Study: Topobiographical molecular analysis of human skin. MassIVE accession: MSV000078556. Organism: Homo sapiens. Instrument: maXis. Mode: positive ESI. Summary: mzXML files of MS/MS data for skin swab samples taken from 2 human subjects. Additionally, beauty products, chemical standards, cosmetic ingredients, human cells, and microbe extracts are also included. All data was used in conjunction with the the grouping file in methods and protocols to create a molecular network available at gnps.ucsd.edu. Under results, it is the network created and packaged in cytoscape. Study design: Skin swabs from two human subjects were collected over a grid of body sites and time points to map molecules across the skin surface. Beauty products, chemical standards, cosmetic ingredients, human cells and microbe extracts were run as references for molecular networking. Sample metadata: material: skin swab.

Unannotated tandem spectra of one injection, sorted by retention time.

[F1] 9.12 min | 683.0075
strong (>30%): 337.1028 365.1360 366.1386 640.4445 640.9425
medium (5-30%): 314.2748 338.1075 367.1364 451.2732 602.3865 640.5244 641.4466 641.9514 642.4342 656.4182 657.4221 657.8759 658.4216 658.9240 680.6282 680.9199 681.4146

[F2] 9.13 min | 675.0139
strong (>30%): 365.1357 640.4423 640.9462
medium (5-30%): 173.1507 283.2612 335.2101 337.1059 338.1082 366.1395 626.8754 641.4462 641.9482 647.4229 655.4316 655.9364 672.4381 672.4939 673.4744
weak (<5%): 617.4523 619.9479 669.9914 671.4125

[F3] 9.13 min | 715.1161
strong (>30%): 640.4457 640.9469 641.4437 712.4130
medium (5-30%): 117.0935 175.1395 215.1588 228.2060 283.2636 348.7692 408.3789 432.2814 493.8734 636.9734 639.4597 648.4417 650.4009 711.3980 711.9167 712.9321 713.4868 713.5440

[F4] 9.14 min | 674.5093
strong (>30%): 337.1061 365.1348 640.4446 640.9464 641.4466
medium (5-30%): 184.0757 229.1499 298.7412 342.2610 615.7518 626.9719 627.4786 640.1936 641.5375 641.9430 654.9321 655.4356 655.9628 657.4829 671.4258 672.0125 672.5034

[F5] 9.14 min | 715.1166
strong (>30%): 283.2602 640.4388 640.9428 641.4446
medium (5-30%): 116.0802 117.0483 157.1208 215.1584 261.1063 337.1111 574.4784 630.9609 638.9818 657.4880 682.9600 687.9623 707.6197 711.4115 711.9057 712.4064 712.9064 713.4052

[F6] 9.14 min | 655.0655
strong (>30%): 651.9837 652.4816 652.9875
medium (5-30%): 115.1100 173.1521 337.1055 338.1055 626.9775 627.4769 629.4576 629.9526 651.5137 653.4241 653.4857
weak (<5%): 174.1750 176.1388 215.1580 243.1729 243.9387 271.2273 330.2379 446.8239

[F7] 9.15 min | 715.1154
strong (>30%): 283.2643 640.4429 640.9460 706.5227
medium (5-30%): 157.1189 178.1013 233.1745 263.2034 337.1056 627.4753 635.9854 637.9621 640.5378 641.4495 641.9484 648.9409 683.4391 711.4597 711.9027 712.0088 712.4031 712.9132

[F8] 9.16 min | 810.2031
strong (>30%): 115.1119 173.1532 365.1310 640.4415 640.9561 682.9336 725.9291
medium (5-30%): 117.0938 151.0744 174.1384 174.1620 212.1626 291.2224 293.2254 345.2064 641.3112 691.4088 725.4431 726.4259 750.4974 761.4961 785.5267

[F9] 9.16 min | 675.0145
strong (>30%): 337.1046 365.1359 640.4433 640.9464
medium (5-30%): 231.1911 309.2828 327.7642 366.1374 627.4937 640.1990 640.5461 641.4467 641.7168 641.9493 642.4538 654.9295 655.9394 657.4221
weak (<5%): 202.0942 430.2831 626.9653 664.4911

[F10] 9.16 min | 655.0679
strong (>30%): 651.9817 652.4829 652.9868
medium (5-30%): 173.1516 214.1539 337.1040 338.1070 339.1027 626.9725 627.4717 627.9791 629.4561 629.9637 630.4521 651.5099 653.4879
weak (<5%): 133.0821 231.1934 270.2199 340.1180 511.8715 563.3914

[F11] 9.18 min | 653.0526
strong (>30%): 337.1044 649.5045 650.0050 650.5076
medium (5-30%): 173.1541 338.1062 339.1117 626.9763 627.4769 649.4335 649.9273 651.0073
weak (<5%): 115.1132 231.1900 233.1725 278.2327 309.2270 327.7606 371.2369 640.9994 641.9929 651.4554

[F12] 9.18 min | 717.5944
strong (>30%): 283.2635 640.4456 640.9418 714.5339 715.0362 715.5377
medium (5-30%): 115.0739 157.1223 158.1243 159.1409 177.0909 235.1693 284.2668 331.2253 366.1393 604.4478 637.9811 641.4425 641.9418 706.0099 709.1602 716.0453

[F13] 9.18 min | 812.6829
strong (>30%): 173.1529 809.6176 810.1190 810.6210
medium (5-30%): 115.1101 117.0905 231.1916 289.2321 311.2286 357.7750 365.1357 543.3934 544.4599 640.4495 640.9433 641.4520 641.9539 675.4604 805.0834 810.5258 811.0207 811.1127

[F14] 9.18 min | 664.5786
strong (>30%): 115.1111 117.0906 173.1543 181.1578 231.1917 233.1756 319.2359 389.2335 429.2857 567.2396 627.4954 629.9579 640.4432 655.9994 656.4911 657.4921 659.4783 660.4641 661.4137 661.4664 661.8423 662.1665

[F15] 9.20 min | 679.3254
strong (>30%): 337.1040 365.1354 366.1400
medium (5-30%): 338.1062 367.1435 640.4430
weak (<5%): 184.0718 243.0999 252.1583 283.2652 289.2320 309.2235 339.1052 357.2698 365.4308 383.1381 485.3410 640.5010 640.9543 657.4265 676.6119 677.5145

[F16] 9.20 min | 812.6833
strong (>30%): 809.6147 810.1182 810.6190
medium (5-30%): 115.1104 117.0915 157.1215 159.1379 173.1529 174.1597 175.1335 231.1961 233.1786 349.2559 365.1396 429.2744 640.9446 641.4506 811.1188
weak (<5%): 289.2359 371.2459 801.5988 810.4076

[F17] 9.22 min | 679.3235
strong (>30%): 337.1044 365.1362
medium (5-30%): 338.1103 366.1400
weak (<5%): 233.1720 239.1771 283.2632 339.1097 367.1401 640.4459 640.9543 654.9417 663.4572 677.4462 677.5132

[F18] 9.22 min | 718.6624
strong (>30%): 556.5281
medium (5-30%): 157.1225 266.2852 283.2615 284.2950 285.3025 377.1873 409.2857 538.5124 557.5304 558.5338 640.9396 717.0063
weak (<5%): 215.1661 233.1765 254.2835 255.2314 255.2850 267.2865 411.3638 640.4403 716.5347

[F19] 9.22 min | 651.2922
strong (>30%): 337.1044
medium (5-30%): 231.1939 338.1089 339.1083 648.4283 649.4400 649.5110
weak (<5%): 115.1113 117.0920 141.0890 173.1530 217.1846 232.2059 233.1730 261.2009 289.2282 321.2245 349.2538 395.3763 619.4182 634.5770 648.9247

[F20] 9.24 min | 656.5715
strong (>30%): 115.1108 173.1531 231.1949 269.7221 298.7395 327.7669 337.1087 338.1079 339.1093 411.3550
medium (5-30%): 116.1142 233.1734 270.2218 272.1971 301.2218 328.2609 356.7874 357.2823 359.2522 414.8248 511.8937 654.5464

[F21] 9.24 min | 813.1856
strong (>30%): 809.6117 810.1155 810.6176
medium (5-30%): 115.1111 117.0909 173.1535 231.1964 811.1149 811.6170
weak (<5%): 174.1555 175.1307 233.1744 289.2396 347.2816 350.2669 365.1356 445.3250 503.3567 543.3912 601.4253 801.1063 802.1230

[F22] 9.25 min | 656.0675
strong (>30%): 115.1123 117.0906 173.1531 175.1340 231.1949 233.1752 269.7184 289.2351 298.7418 299.2420 327.7585 337.1035 338.1076
medium (5-30%): 159.1372 174.1515 214.1529 241.1974 270.2188 283.2572 291.2153 411.3595 598.4622

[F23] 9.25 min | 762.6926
strong (>30%): 600.5577 601.5555
medium (5-30%): 95.0858 117.0914 252.2642 254.2877 264.2682 265.2632 270.2822 280.6962 282.2791 310.2767 365.1447 582.5422 583.5432 602.5597 627.4705 632.4706 669.5439 760.5613 760.6373 760.9148

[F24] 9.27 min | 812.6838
strong (>30%): 809.6165 810.1177 810.6187
medium (5-30%): 115.1118 117.0906 173.1542 231.1942 811.1201
weak (<5%): 157.1205 174.1554 175.1312 233.1755 347.2747 365.1353 429.2763 659.4643 801.5965 802.1155

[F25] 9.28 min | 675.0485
strong (>30%): 337.1063 365.1361
medium (5-30%): 115.1108 117.0906 173.1533 283.2651 338.1084 366.1364 640.9356 667.4566 670.9630 671.4757 671.9700
weak (<5%): 175.1342 231.1936 290.7239 309.2045 640.4485 670.0122 670.5015 672.5153 673.4910

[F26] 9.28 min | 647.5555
strong (>30%): 173.1534 337.1049
medium (5-30%): 115.1101 117.0895 174.1555 231.1954 233.1741 289.2389 291.2171 338.1094 407.3076 645.4711
weak (<5%): 175.1321 231.1567 232.1908 319.2536 349.2636 465.3470 523.3771 641.4883 644.8364 645.9626

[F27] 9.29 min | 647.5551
strong (>30%): 173.1530 337.1044
medium (5-30%): 115.1117 116.1131 117.0904 174.1568 175.1334 176.1352 203.1630 231.1943 232.1964 233.1744 249.2066 261.7078 289.2393 291.2108 292.2193 338.1069 407.3004 523.3889 644.8037
weak (<5%): 349.2617

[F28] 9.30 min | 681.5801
strong (>30%): 337.1052 365.1353 678.5256 679.0271 679.5279
medium (5-30%): 115.1117 338.1074 366.1384 367.1441 677.9535 678.4539 678.9496 680.0353
weak (<5%): 173.1535 174.1550 289.2379 339.1105 656.4976 670.0103 670.5131 675.5047

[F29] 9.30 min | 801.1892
strong (>30%): 115.1115 173.1544 231.1942 669.9691
medium (5-30%): 117.0905 174.1552 175.1306 215.1677 233.1736 269.7224 289.2320 298.7289 356.7804 473.3682 669.4661 670.4756 797.0648 797.6274 797.9548 799.5506 799.6107 799.6558

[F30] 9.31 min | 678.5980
strong (>30%): 337.1043 365.1355
medium (5-30%): 115.1120 117.0908 173.1519 338.1102 366.1391 674.9754 675.4804 675.9763 676.4815
weak (<5%): 175.1314 231.1935 233.1751 289.2350 337.1552 347.2804 367.1415 666.9658 670.0112 670.5213 676.9804

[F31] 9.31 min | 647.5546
strong (>30%): 115.1114 173.1535 231.1947 337.1043
medium (5-30%): 117.0915 173.1116 174.1570 175.1336 233.1745 234.1802 235.1925 289.2359 291.2180 292.2172 338.1082 349.2580 405.3213 407.3022 465.3358 523.3820 581.4313 644.1494

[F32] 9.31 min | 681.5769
strong (>30%): 337.1043 365.1360 678.5261 679.0287 679.5291
medium (5-30%): 117.0895 173.1548 231.1943 338.1075 366.1394 367.1394 655.9919 656.5037 670.5122 677.9532 678.4562 678.9623 680.0319
weak (<5%): 115.1120 175.1313 289.2468 679.4632

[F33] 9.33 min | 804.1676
strong (>30%): 115.1098 117.0904 173.1547 175.1311 231.1960 669.4660 669.9653 801.1000 801.6041 802.1124 802.6021
medium (5-30%): 174.1629 232.1994 233.1742 269.7246 270.2224 289.2367 311.2186 327.7551 337.2690 359.2550 414.8220

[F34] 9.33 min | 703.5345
strong (>30%): 365.1363 669.4671 669.9697
medium (5-30%): 366.1405 670.4697
weak (<5%): 227.1954 243.1052 255.0970 267.2415 309.2780 510.7395 631.6618 635.5153 656.4944 669.7708 669.8948 670.9761 672.8622 700.4547 700.5361 700.6047 701.5486

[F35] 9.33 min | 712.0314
strong (>30%): 669.4656 669.9683 670.4696
medium (5-30%): 149.9819 207.0996 308.3051 365.1361 366.1383 367.1424 371.0588 640.4417 669.3495 670.0519 670.7339 670.9805 671.4799 677.4557 677.9510 683.9638 686.9460 709.4402 709.5806

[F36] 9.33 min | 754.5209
strong (>30%): 669.4678 669.9681 670.4748
medium (5-30%): 109.1006 133.0847 165.1307 337.1042 365.1409 550.4663 670.9796 671.4648 686.4524 686.9370 711.9553 712.9593 716.4510 721.9517 730.4169 746.0663 750.5968 751.4522 751.5570

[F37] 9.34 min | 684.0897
strong (>30%): 681.0025 681.5045 682.0090
medium (5-30%): 173.1509 272.2013 337.1017 338.1072 365.1337 366.1410 656.0004 656.5046 658.4821 658.9787 680.5296 682.5115
weak (<5%): 279.1067 310.2807 339.1149 347.2837 367.1359 659.4691 681.9004

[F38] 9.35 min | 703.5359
strong (>30%): 365.1357 669.4665 669.9662
medium (5-30%): 366.1409 670.4665 670.9669
weak (<5%): 115.1131 232.1152 233.0552 255.1571 284.3027 365.0548 523.5253 547.4611 657.0302 671.4698 683.9554 684.9428 700.3831 700.5172 701.5287 701.7570

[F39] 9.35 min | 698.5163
strong (>30%): 669.4665 669.9648 670.4624
medium (5-30%): 115.1111 153.0874 231.1988 292.2176 293.2040 351.2951 408.2892 439.3918 522.5257 540.5364 655.9949 670.9478 670.9785 671.4749 677.4521 694.9845 695.0226 695.5822 696.5506

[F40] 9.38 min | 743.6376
strong (>30%): 669.4605 669.9647
medium (5-30%): 157.1236 175.1286 337.1087 365.1337 429.2707 564.5361 582.5364 665.0232 667.4857 668.0156 670.4773 670.9712 720.4152 735.5280 739.5126 740.5330 740.9315 741.4324 741.5620 741.9611

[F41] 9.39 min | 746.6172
strong (>30%): 669.4665 669.9624 743.5510 744.0606 744.5588
medium (5-30%): 145.1176 157.1239 273.2067 281.2481 337.0977 429.3261 582.5453 666.9902 667.4941 667.9885 670.4647 670.9617 671.0200 688.9683 712.4930 745.0568 746.6068

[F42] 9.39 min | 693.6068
strong (>30%): 97.0625 115.1111 133.0796 141.1077 173.1517 231.1950 270.2358 270.7067 298.7444 309.2903 381.0991 382.1147 429.2994 656.4885 658.4460 658.4902 669.4673 685.5244 686.0215 687.4856 690.5464 693.6041

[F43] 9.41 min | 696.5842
strong (>30%): 693.5294 694.0329 694.5378
medium (5-30%): 115.1101 117.0919 173.1532 174.1591 235.1780 269.7229 301.2271 337.1044 381.1136 427.3043 669.4625 685.0120 685.5194 686.0156 686.5241 687.4769 693.2284 695.0359
weak (<5%): 383.1066

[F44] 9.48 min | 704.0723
strong (>30%): 365.1350
medium (5-30%): 173.1538 366.1400 699.9927 700.4932 702.1910
weak (<5%): 115.1109 117.0905 289.2397 309.2783 343.1517 699.5351 700.8559 700.9844 701.5073 701.5491

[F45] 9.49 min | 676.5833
strong (>30%): 337.1043 365.1347
medium (5-30%): 173.1513 175.1317 338.1081 366.1383
weak (<5%): 117.0910 231.1931 233.1749 367.1446 674.9660

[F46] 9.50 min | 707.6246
strong (>30%): 365.1349 366.1389
medium (5-30%): 173.1538 367.1364 703.9971 704.4957 704.9962 705.4938
weak (<5%): 117.0897 243.0952 251.1646 699.0212 705.6166 705.9963

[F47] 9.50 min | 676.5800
strong (>30%): 337.1042 365.1352
medium (5-30%): 173.1546 231.1941 338.1011 366.1387
weak (<5%): 115.1128 117.0884 174.1533 175.1310 232.2003 233.1778 289.2395 674.9704

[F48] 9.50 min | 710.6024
strong (>30%): 365.1360 366.1400 707.5461 708.0478 708.5487
medium (5-30%): 115.1099 367.1394 685.0168 706.4762 706.9728 707.4756 707.9788 708.4769 709.0521
weak (<5%): 117.0888 173.1520 283.2615 284.2648 685.5085 687.4982 699.5292 707.3896

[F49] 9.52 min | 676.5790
strong (>30%): 337.1051 365.1368
medium (5-30%): 115.1111 117.0912 173.1531 231.1951 233.1733 289.2356 338.1066 366.1382
weak (<5%): 115.0745 174.1563 175.1324 261.2132 291.2162 407.3001 465.3505 523.3829 581.4276 663.4570 673.5267 674.9642

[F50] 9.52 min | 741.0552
strong (>30%): 698.4854 698.9902
medium (5-30%): 96.0859 97.0980 116.0853 147.1224 283.2590 283.8497 308.2386 308.2685 337.1031 397.0152 513.7855 587.4656 600.4905 699.4929 699.9877 714.4725 716.1507 738.5631 739.0930 739.5194

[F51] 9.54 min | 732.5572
strong (>30%): 698.4888 698.9872 699.4891
medium (5-30%): 272.1881 297.0193 310.2771 439.0046 570.5452 698.6115 699.1056 699.9882 700.0784 700.4971 712.9817 713.9670 729.0203 729.4735 729.9869 730.7230
weak (<5%): 410.7720 684.0114 691.4935

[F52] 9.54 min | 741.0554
strong (>30%): 698.4866 698.9909 699.4869
medium (5-30%): 115.0735 128.1473 226.8688 259.9048 261.1885 265.1556 309.2886 313.1942 315.1853 434.3017 469.2430 577.3519 593.3455 669.9551 699.9931 700.1995 706.9827 713.9873 739.5541

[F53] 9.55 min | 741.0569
strong (>30%): 698.4830 698.9877
medium (5-30%): 117.0936 183.1058 229.1984 258.0521 262.1081 307.2620 341.2325 365.1308 564.5298 696.3323 699.4899 699.9885 700.2568 706.4681 706.9976 707.9751 715.4835 737.5532 739.2064 739.4518

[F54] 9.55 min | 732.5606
strong (>30%): 698.4878 698.9886 699.4880
medium (5-30%): 255.2308 309.2788 323.2878 366.2943 386.8759 546.1827 652.9545 685.0171 694.1357 697.5948 698.3661 699.0714 699.5779 699.9859 706.4788 713.4769 717.5400 729.4673 730.9913

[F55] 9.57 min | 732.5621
strong (>30%): 698.4863 698.9861 699.4844
medium (5-30%): 90.9773 223.0898 247.0506 249.0640 327.7638 385.8122 697.4933 698.3469 699.9869 700.4786 709.9642 712.9752 714.4901 728.9651 729.0721 729.4688 729.8668 729.9635 730.5498

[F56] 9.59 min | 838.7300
strong (>30%): 233.1780 698.4833 698.9769 699.4853 835.6243 835.7222
medium (5-30%): 173.1530 174.1426 185.1374 261.2070 267.2341 323.2620 323.3121 423.3327 475.2775 526.2064 662.5902 680.6181 774.9850 784.4672 834.8905 836.9603

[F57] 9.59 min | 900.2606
strong (>30%): 698.4852 896.6779 897.1718 897.6754 898.1879
medium (5-30%): 115.1103 173.1568 192.9518 215.1498 219.1695 231.1945 233.1739 234.1747 298.7375 337.7552 698.9857 699.4917 795.5429 891.1913 896.9426 897.4152 898.6613

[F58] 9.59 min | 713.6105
strong (>30%): 710.0193 710.5212 711.0279
medium (5-30%): 117.0891 135.1072 139.9199 175.1313 297.1589 311.2176 324.8081 330.2376 337.2767 377.2021 685.0062 685.5195 686.0249 687.4897 687.9848 688.4953 694.6713 711.5450 712.0238

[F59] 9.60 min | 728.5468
strong (>30%): 698.4866 698.9849 699.4893
medium (5-30%): 309.2763 311.2892 323.2942 337.1050 365.1282 413.8955 497.9460 662.4418 685.0220 685.5355 686.4242 687.6801 698.7619 701.0131 724.5086 725.0334 725.5201 726.1619 726.5851

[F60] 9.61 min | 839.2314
strong (>30%): 101.0918 115.1114 117.0907 134.1164 174.1491 176.1409 185.1292 231.1899 277.1437 298.7448 371.2310 445.3202 540.4133 562.3922 693.5338 698.4926 698.9781 774.9704 809.1736 837.1328 837.3961 837.5977

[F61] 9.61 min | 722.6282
strong (>30%): 115.1122 117.0917 173.1528 177.0947 204.1602 226.9496 283.2635 307.2681 308.2682 365.1315 381.1141 510.3304 686.0222 687.4836 688.4903 698.5010 714.5364 714.8852 716.5109 720.0082 720.6387 721.0044

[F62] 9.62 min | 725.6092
strong (>30%): 722.5566 723.0514 723.5565
medium (5-30%): 115.1097 117.0881 173.1564 175.1344 241.1988 243.1821 299.7426 336.7703 337.1065 344.8966 349.2545 365.1323 382.1160 621.4000 698.4846 698.9882 699.4802 722.3340 724.0605

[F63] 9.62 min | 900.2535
strong (>30%): 896.6760 897.1813 897.6788 898.1729
medium (5-30%): 115.1126 117.0921 173.1539 185.1346 231.1949 233.1770 289.2423 309.2797 371.2402 487.3239 564.4261 601.4202 698.4850 698.9929 889.6650 892.2472 894.8325 898.6764
